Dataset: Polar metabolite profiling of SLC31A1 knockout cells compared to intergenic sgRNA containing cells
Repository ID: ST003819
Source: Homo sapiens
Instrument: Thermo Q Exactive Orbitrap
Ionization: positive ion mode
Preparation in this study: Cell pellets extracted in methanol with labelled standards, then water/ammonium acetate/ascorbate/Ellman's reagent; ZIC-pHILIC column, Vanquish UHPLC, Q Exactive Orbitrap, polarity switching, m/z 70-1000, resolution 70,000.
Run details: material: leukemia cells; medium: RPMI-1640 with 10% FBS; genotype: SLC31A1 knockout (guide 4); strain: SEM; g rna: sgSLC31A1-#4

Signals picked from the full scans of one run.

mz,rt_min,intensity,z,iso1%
124.087,0.28,5.5e6,1,6
118.086,0.28,2.3e6,-,-
171.113,0.79,3.8e6,-,-
118.086,0.79,2.4e6,-,-
118.086,0.95,2.3e6,-,-
124.087,1.22,4.5e6,1,7
171.113,1.22,3.8e6,-,-
118.086,1.22,2.4e6,-,-
171.113,1.28,3.9e6,-,-
171.113,1.42,3.9e6,-,-
904.589,1.52,2.9e6,1,54
790.559,1.54,3.2e6,1,52
84.508,1.54,2.6e6,-,-
810.598,1.58,1.7e7,1,52
391.284,1.58,1.6e7,1,26
834.598,1.58,1.1e7,1,48
832.583,1.58,9.9e6,1,50
806.567,1.58,9.4e6,1,53
768.550,1.58,4.5e6,1,43
766.535,1.58,2.5e6,1,36
808.583,1.60,1.8e7,1,52
782.567,1.60,9.0e6,1,51
149.023,1.60,8.6e6,1,10
184.073,1.60,5.2e6,1,7
105.033,1.60,3.4e6,-,-
84.508,1.60,3.3e6,-,-
87.399,1.60,2.4e6,-,-
338.341,1.62,1.4e7,1,24
780.551,1.62,2.6e6,1,52
744.588,1.62,2.4e6,1,59
732.552,1.63,2.8e7,1,46
164.079,1.63,1.4e7,1,4
784.582,1.63,1.0e7,1,46
836.612,1.63,4.7e6,-,-
794.603,1.63,4.3e6,1,50
796.618,1.63,3.7e6,1,60
814.629,1.63,3.5e6,-,-
744.552,1.63,3.4e6,-,-
774.597,1.63,3.2e6,1,55
730.536,1.63,3.0e6,1,48
758.567,1.65,2.0e7,1,47
772.582,1.65,3.6e6,-,-
336.325,1.65,2.4e6,1,27
760.582,1.67,7.0e7,1,49
786.598,1.67,5.0e7,1,48
105.033,1.67,2.0e7,-,-
746.567,1.67,7.6e6,1,44
746.604,1.67,6.2e6,1,45
768.587,1.67,2.7e6,1,59
352.320,1.67,2.4e6,1,29
163.075,1.69,1.4e8,-,-
788.613,1.69,3.4e7,1,47
360.180,1.69,1.4e7,1,21
734.566,1.69,7.5e6,1,39
706.536,1.69,5.9e6,1,46
718.572,1.69,4.1e6,1,46
343.153,1.71,3.8e7,1,21
393.285,1.71,2.4e7,1,23
376.259,1.71,1.6e7,1,21
703.573,1.71,1.5e7,1,51
752.556,1.71,3.1e6,1,55
118.065,1.73,5.4e7,-,-
149.053,1.73,4.7e6,-,-
149.109,1.73,2.4e6,-,-
332.149,1.75,1.2e8,1,20
105.033,1.75,2.6e7,1,7
474.009,1.75,6.6e6,1,20
77.038,1.75,5.4e6,1,6
149.064,1.75,4.2e6,1,15
315.122,1.77,2.1e8,1,20
149.060,1.79,7.7e8,1,11
442.036,1.79,1.9e7,1,16
119.068,1.79,4.5e6,-,-
265.179,1.79,3.2e6,-,-
470.068,1.79,3.2e6,1,17
124.087,1.81,7.8e6,-,-
205.159,1.81,6.1e6,1,20
260.164,1.81,5.2e6,-,-
149.066,1.83,5.0e6,-,-
311.185,1.83,4.4e6,1,21
239.128,1.84,1.0e7,1,13
149.067,1.84,4.9e6,-,-
118.086,1.84,2.7e6,-,-
207.174,1.84,2.6e6,1,19
228.196,1.90,1.4e7,1,14
337.104,1.90,3.5e6,1,23
264.078,1.94,7.6e6,1,15
211.096,1.96,1.2e7,1,10
160.043,1.98,1.5e7,1,6
176.071,1.98,8.6e6,1,12
335.105,2.00,1.3e7,1,19
124.087,2.00,6.4e6,-,-
226.180,2.09,2.3e7,1,14
244.190,2.09,8.9e6,1,15
459.067,2.15,1.5e7,1,22
212.164,2.19,4.9e6,1,12
192.159,2.25,2.0e7,1,9
239.149,2.25,5.9e6,1,9
153.102,2.25,5.8e6,1,10
222.031,2.25,5.3e6,1,11
239.139,2.25,4.2e6,1,14
445.051,2.25,2.6e6,1,21
137.071,2.27,4.8e6,1,7
140.082,2.31,2.7e6,-,-
137.082,2.31,2.4e6,-,-
195.123,2.35,8.7e6,1,9
213.087,2.36,6.5e6,1,22
149.071,2.36,4.0e6,-,-
167.081,2.38,7.7e7,-,-
212.095,2.38,1.7e7,-,-
141.066,2.38,3.7e6,1,6
114.091,2.38,3.7e6,1,8
139.087,2.40,7.9e6,1,7
121.076,2.42,3.4e6,-,-
167.081,2.46,1.1e8,1,9
149.071,2.48,1.2e7,1,8
168.065,2.50,3.5e6,1,10
181.026,2.50,2.4e6,1,5
171.113,2.54,8.1e6,-,-
172.133,2.54,3.9e6,1,14
169.097,2.60,1.4e7,-,-
185.092,2.60,1.2e7,1,9
125.071,2.61,1.7e7,1,6
151.087,2.63,2.5e6,1,11
151.096,2.65,6.1e6,1,6
95.060,2.65,5.1e6,1,6
198.076,2.71,5.3e6,1,9
140.034,2.71,3.0e6,1,7
157.097,2.73,3.7e6,1,8
187.060,2.75,3.6e7,1,9
155.081,2.77,7.8e7,-,-
197.092,2.77,6.6e6,1,10
171.076,2.79,2.8e6,1,9
111.055,2.81,2.7e6,-,-
109.076,2.81,2.6e6,-,-
366.075,2.81,2.3e6,1,18
169.097,2.83,3.6e7,1,9
157.061,2.86,4.9e6,1,6
155.081,2.88,3.0e8,-,-
171.113,2.88,8.2e6,-,-
138.055,2.88,5.2e6,1,8
182.092,2.88,3.1e6,-,-
83.060,2.92,2.2e7,1,5
221.055,2.92,8.5e6,1,10
124.087,2.92,3.6e6,-,-
104.070,2.92,3.0e6,-,-
140.071,2.92,2.4e6,1,11
212.055,2.94,1.4e7,1,9
118.086,2.94,3.5e6,-,-
156.079,2.96,3.5e6,1,10
155.081,2.98,4.9e8,1,8
137.071,2.98,6.0e7,1,8
178.097,2.98,3.7e6,-,-
179.081,2.98,2.6e6,1,9
228.086,3.00,5.5e6,1,13
118.086,3.00,3.8e6,-,-
204.087,3.00,3.2e6,1,10
123.055,3.02,9.4e6,1,7
209.092,3.02,7.2e6,1,11
159.076,3.02,4.1e6,1,7
196.060,3.02,3.5e6,1,12
191.081,3.02,3.0e6,1,10
168.065,3.06,7.1e6,-,-
227.102,3.08,4.7e6,1,11
184.060,3.08,4.1e6,-,-
199.108,3.09,6.9e6,1,11
324.064,3.13,6.6e6,1,14
417.020,3.13,5.0e6,1,20
120.065,3.13,2.8e6,-,-
141.066,3.17,2.2e7,1,6
113.071,3.25,5.1e7,1,6
95.060,3.25,5.3e6,1,6
146.081,3.25,4.8e6,1,7
126.055,3.27,1.3e7,1,6
190.097,3.27,3.2e6,1,11
88.076,3.27,2.9e6,-,-
118.086,3.29,3.6e6,-,-
198.076,3.29,2.6e6,1,12
139.086,3.31,5.3e6,-,-
187.071,3.31,3.9e6,1,10
183.076,3.32,3.9e6,-,-
217.070,3.34,6.5e6,1,12
201.087,3.36,7.2e6,1,9
127.039,3.36,6.4e6,-,-
118.086,3.38,3.9e6,-,-
137.071,3.40,2.3e7,1,8
139.087,3.42,1.9e7,1,7
121.076,3.42,1.3e7,1,6
289.091,3.44,4.5e6,1,15
343.130,3.46,6.3e6,1,15
207.074,3.48,7.9e6,1,7
153.066,3.48,5.3e6,1,10
208.081,3.48,4.8e6,1,9
185.092,3.50,7.8e8,1,9
186.089,3.50,4.7e6,-,-
167.081,3.52,8.2e7,1,8
170.081,3.52,3.8e6,-,-
149.071,3.54,2.7e7,1,9
95.060,3.54,9.2e6,-,-
193.078,3.54,5.7e6,-,-
